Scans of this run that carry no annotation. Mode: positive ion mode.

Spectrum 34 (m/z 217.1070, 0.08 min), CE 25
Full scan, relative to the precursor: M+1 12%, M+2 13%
peaks = [(217.106,999),(173.081,639),(155.070,612),(111.044,275),(129.054,104),(199.096,68),(89.060,51),(101.060,38),(147.116,38),(133.101,37),(83.086,35),(143.069,31),(161.132,28),(80.948,27),(81.070,26)]

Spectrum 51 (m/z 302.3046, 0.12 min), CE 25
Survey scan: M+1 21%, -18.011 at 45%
peaks = [(302.304,999),(302.268,114),(302.141,82),(301.211,67),(301.249,43)]

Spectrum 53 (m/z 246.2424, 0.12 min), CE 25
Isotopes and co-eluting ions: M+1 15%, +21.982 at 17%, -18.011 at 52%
peaks = [(246.242,999),(184.929,28)]

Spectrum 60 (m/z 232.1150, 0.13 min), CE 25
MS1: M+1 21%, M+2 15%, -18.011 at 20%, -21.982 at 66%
peaks = [(232.115,999),(82.979,29)]

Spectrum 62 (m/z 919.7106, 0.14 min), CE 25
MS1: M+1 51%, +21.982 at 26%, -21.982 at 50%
peaks = [(228.752,999),(301.227,629),(300.869,556),(381.987,476)]

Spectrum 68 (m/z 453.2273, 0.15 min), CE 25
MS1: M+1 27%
peaks = [(102.128,999),(78.680,85),(129.804,69)]

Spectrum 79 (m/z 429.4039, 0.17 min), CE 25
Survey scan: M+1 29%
peaks = [(338.341,999),(420.948,797),(110.944,668),(312.723,636),(144.913,621),(150.857,574),(364.868,571)]

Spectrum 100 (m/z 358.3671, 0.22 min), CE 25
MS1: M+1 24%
peaks = [(358.367,999),(301.218,30),(229.797,29)]

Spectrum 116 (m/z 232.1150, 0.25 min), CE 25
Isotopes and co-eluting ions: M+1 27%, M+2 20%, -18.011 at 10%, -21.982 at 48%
peaks = [(232.115,999),(155.068,22)]

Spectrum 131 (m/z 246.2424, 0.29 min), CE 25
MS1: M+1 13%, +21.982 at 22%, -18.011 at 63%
peaks = [(246.242,999),(246.112,89),(246.270,73),(246.149,62),(246.184,62)]

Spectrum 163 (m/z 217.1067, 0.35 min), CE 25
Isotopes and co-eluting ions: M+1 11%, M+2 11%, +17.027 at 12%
peaks = [(217.105,999),(173.080,535),(155.070,504),(111.044,238),(129.055,74),(101.060,57),(199.095,46),(80.948,45),(133.100,45),(83.086,43),(83.050,42),(89.060,36),(161.132,34),(197.098,28),(90.977,28),(94.072,25)]

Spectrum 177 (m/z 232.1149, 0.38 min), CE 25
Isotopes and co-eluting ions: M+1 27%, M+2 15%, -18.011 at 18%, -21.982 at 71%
peaks = [(232.115,999),(228.752,51),(197.078,32),(215.091,31)]

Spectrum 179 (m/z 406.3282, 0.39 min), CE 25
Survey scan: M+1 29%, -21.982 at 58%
peaks = [(406.327,999),(360.323,809),(248.685,210),(184.452,207),(117.755,184),(87.742,181),(77.857,180),(233.745,173),(142.629,166)]

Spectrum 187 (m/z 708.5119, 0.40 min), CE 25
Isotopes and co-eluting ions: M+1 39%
peaks = [(551.325,999),(607.390,973),(495.264,720),(663.453,615),(415.403,153),(205.001,146),(210.922,145),(225.063,145),(324.037,139)]

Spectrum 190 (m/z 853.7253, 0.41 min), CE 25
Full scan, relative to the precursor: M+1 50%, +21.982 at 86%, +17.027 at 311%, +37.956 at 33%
peaks = [(853.726,999),(184.073,115),(231.292,111),(597.480,110),(828.606,103),(575.504,102),(790.817,97),(715.760,88)]

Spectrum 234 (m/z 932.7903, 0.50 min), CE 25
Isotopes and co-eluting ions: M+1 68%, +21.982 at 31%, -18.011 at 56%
peaks = [(613.612,999),(582.495,980),(727.200,920),(88.993,902),(103.906,892),(155.194,868),(120.039,851)]

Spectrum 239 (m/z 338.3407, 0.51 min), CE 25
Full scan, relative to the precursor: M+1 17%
peaks = [(338.340,999),(301.232,603),(88.112,359),(303.303,339),(83.086,317),(135.117,208),(246.886,199),(119.162,186),(123.117,186),(97.102,185),(118.952,184)]

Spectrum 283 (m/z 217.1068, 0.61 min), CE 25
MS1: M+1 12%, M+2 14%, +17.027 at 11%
peaks = [(217.105,999),(173.080,628),(155.070,573),(111.044,282),(129.054,72),(199.096,63),(133.101,42),(80.948,37),(101.060,34),(143.070,31),(83.050,30),(191.984,26)]

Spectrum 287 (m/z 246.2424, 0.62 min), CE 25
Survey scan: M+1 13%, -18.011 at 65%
peaks = [(246.242,999),(89.979,30)]

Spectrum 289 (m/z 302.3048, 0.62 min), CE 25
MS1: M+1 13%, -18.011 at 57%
peaks = [(302.305,999),(101.971,36)]

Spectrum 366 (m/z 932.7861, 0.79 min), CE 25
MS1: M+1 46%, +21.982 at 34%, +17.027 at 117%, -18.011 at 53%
peaks = [(88.917,999),(671.600,961),(283.349,915),(351.123,784)]

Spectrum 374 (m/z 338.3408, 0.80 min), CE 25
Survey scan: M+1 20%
peaks = [(338.339,999),(227.896,492),(303.305,348),(97.101,314),(81.070,266),(83.086,243),(301.243,233),(121.101,217),(95.085,206)]

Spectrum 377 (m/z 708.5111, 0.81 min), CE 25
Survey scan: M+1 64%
peaks = [(607.389,999),(551.327,842),(495.265,743),(663.453,656),(473.800,129),(428.918,109)]

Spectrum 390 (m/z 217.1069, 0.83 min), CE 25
peaks = [(217.105,999),(173.081,631),(155.070,584),(111.044,264),(129.054,124),(89.060,80),(199.096,72),(101.060,62),(80.948,60),(83.049,38),(143.069,34),(119.084,28),(91.901,26)]

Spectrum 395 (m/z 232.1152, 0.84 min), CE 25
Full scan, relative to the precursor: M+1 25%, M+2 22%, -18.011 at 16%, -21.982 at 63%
peaks = [(232.115,999),(144.905,34),(116.122,28),(77.011,24),(102.985,24)]

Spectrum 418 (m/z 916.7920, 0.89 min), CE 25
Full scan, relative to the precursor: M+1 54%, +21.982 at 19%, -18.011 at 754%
peaks = [(89.060,999),(859.970,899),(730.800,877)]

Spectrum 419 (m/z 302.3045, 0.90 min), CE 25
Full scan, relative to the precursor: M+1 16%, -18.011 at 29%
peaks = [(302.304,999),(76.983,24)]

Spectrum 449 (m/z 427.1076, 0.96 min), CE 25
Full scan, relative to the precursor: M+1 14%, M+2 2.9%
peaks = [(159.027,999),(291.069,702)]

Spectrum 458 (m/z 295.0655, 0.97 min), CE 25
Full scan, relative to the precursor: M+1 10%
peaks = [(159.027,999)]

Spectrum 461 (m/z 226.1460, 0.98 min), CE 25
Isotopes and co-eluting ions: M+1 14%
peaks = [(226.146,999),(211.123,449),(183.091,21)]

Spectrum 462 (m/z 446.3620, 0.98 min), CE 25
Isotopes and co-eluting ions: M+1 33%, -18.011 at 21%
peaks = [(446.361,999),(428.352,6)]

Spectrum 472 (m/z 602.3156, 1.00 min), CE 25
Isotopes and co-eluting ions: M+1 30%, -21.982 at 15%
peaks = [(602.315,999),(184.073,78),(572.304,70),(515.283,19),(584.303,12),(140.068,10),(352.218,9),(554.294,7),(101.007,7),(201.933,7),(104.107,6),(401.986,6),(481.323,6),(222.984,6)]

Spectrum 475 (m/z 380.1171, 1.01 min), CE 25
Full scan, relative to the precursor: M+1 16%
peaks = [(244.078,999),(159.028,940),(324.216,250),(301.231,146),(169.986,111),(260.089,87),(300.373,80),(352.860,72)]

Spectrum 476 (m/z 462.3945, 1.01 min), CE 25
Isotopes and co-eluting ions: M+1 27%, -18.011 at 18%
peaks = [(462.392,999),(337.251,210),(319.241,89),(126.022,89),(208.063,46),(227.142,45),(209.132,40),(213.163,28),(227.178,26),(444.155,25),(199.148,21),(159.116,21),(241.195,20),(404.351,16),(444.386,13),(295.241,13),(211.148,11),(225.163,11),(309.256,11),(185.132,11),(229.158,10),(241.159,10)]

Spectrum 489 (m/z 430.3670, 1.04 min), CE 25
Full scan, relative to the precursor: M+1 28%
peaks = [(430.368,999),(107.587,12)]

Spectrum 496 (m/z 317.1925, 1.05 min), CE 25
peaks = [(317.192,999),(169.985,304),(299.200,27),(181.009,23),(135.044,18),(249.061,13)]

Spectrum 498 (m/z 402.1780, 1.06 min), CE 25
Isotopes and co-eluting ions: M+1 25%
peaks = [(402.177,999),(123.117,152),(249.060,84),(123.081,76),(181.010,72),(172.115,67),(266.071,62),(81.070,62),(384.339,61),(355.298,50),(355.018,49)]

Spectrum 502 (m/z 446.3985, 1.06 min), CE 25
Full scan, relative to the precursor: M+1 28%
peaks = [(446.400,999),(428.392,8)]

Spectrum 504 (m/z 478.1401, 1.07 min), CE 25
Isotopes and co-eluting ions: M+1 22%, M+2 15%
peaks = [(478.140,999),(102.128,41),(460.373,32),(460.246,28),(184.073,23),(414.164,23),(126.022,22),(394.009,21),(335.233,19)]

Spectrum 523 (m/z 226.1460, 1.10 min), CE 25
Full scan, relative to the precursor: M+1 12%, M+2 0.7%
peaks = [(226.145,999),(211.123,420),(184.095,27),(183.091,22)]

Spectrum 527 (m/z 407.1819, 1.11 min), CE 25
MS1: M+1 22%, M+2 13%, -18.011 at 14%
peaks = [(407.184,999),(152.022,80),(86.096,79),(237.086,62),(185.958,55),(221.113,49),(227.271,42),(389.169,39),(301.225,36),(192.053,35),(227.249,33),(221.057,30),(181.103,28),(120.080,23),(77.997,21),(149.057,20),(93.995,19)]

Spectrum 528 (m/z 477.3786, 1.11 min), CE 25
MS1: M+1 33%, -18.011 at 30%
peaks = [(102.128,999)]

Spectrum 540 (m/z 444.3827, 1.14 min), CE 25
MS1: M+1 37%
peaks = [(444.385,999),(111.091,14),(111.101,8),(426.372,6)]

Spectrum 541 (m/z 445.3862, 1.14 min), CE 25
peaks = [(445.388,999),(163.073,11),(427.374,8),(177.088,6)]

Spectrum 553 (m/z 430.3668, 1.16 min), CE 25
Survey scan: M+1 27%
peaks = [(430.368,999),(107.587,12)]

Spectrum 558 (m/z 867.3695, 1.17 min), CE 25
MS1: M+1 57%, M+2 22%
peaks = [(453.166,999)]

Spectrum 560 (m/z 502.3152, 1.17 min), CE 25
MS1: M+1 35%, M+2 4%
peaks = [(88.112,999),(119.086,41)]

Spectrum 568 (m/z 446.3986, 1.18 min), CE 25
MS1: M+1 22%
peaks = [(446.399,999),(119.086,33),(135.080,10),(428.393,8)]

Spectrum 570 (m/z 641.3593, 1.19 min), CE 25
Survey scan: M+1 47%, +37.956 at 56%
peaks = [(227.154,999),(184.099,583),(185.107,70)]

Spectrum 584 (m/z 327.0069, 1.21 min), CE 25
peaks = [(116.053,999),(327.007,482),(88.022,230),(297.968,46)]

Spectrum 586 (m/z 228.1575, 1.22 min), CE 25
peaks = [(185.103,999),(228.155,308),(184.099,249),(186.111,83),(213.129,61)]

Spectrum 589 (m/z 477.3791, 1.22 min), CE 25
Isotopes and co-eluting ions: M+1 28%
peaks = [(102.128,999)]

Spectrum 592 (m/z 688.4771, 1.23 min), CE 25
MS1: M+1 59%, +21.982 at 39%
peaks = [(274.273,999)]

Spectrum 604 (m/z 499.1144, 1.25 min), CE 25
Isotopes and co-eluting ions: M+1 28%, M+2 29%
peaks = [(84.912,999),(499.114,90)]

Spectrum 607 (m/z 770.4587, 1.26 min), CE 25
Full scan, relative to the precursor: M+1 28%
peaks = [(453.167,999),(356.255,65),(301.229,42),(453.242,41)]

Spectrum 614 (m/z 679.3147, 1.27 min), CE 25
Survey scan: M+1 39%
peaks = [(122.071,999),(265.111,335),(144.048,319)]

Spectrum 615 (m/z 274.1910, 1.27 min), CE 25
peaks = [(256.263,999),(106.086,812),(88.076,429)]

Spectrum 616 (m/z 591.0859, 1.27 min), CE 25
peaks = [(327.007,999),(116.053,339),(88.022,42)]

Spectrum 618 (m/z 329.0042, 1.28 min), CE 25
peaks = [(116.053,999),(329.005,566),(88.022,228),(118.049,83),(299.964,40)]

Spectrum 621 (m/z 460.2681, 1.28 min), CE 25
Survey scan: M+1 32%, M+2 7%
peaks = [(119.086,999),(135.080,255),(415.210,87),(281.137,53)]

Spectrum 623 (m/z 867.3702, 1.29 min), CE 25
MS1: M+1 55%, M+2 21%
peaks = [(453.166,999)]

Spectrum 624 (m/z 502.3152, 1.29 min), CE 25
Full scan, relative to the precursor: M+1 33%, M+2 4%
peaks = [(88.112,999),(119.085,52)]

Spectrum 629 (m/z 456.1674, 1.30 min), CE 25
peaks = [(456.169,999),(438.335,29),(420.326,16),(227.861,11),(114.038,11),(123.116,10),(301.238,6),(151.851,6),(144.911,5),(189.145,5),(84.004,5)]

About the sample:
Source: Mus musculus
Acquired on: Thermo Q Exactive Plus Orbitrap
Run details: genotype: wild type; material: liver; time: 3 h NAC; method: positive mode, reversed phase C18; treatment: 24 h fasting then N-acetylcysteine; chromatography: Reversed phase; ACQUITY UPLC CSH C18 (100 x 2.1mm,1.7um)
Project: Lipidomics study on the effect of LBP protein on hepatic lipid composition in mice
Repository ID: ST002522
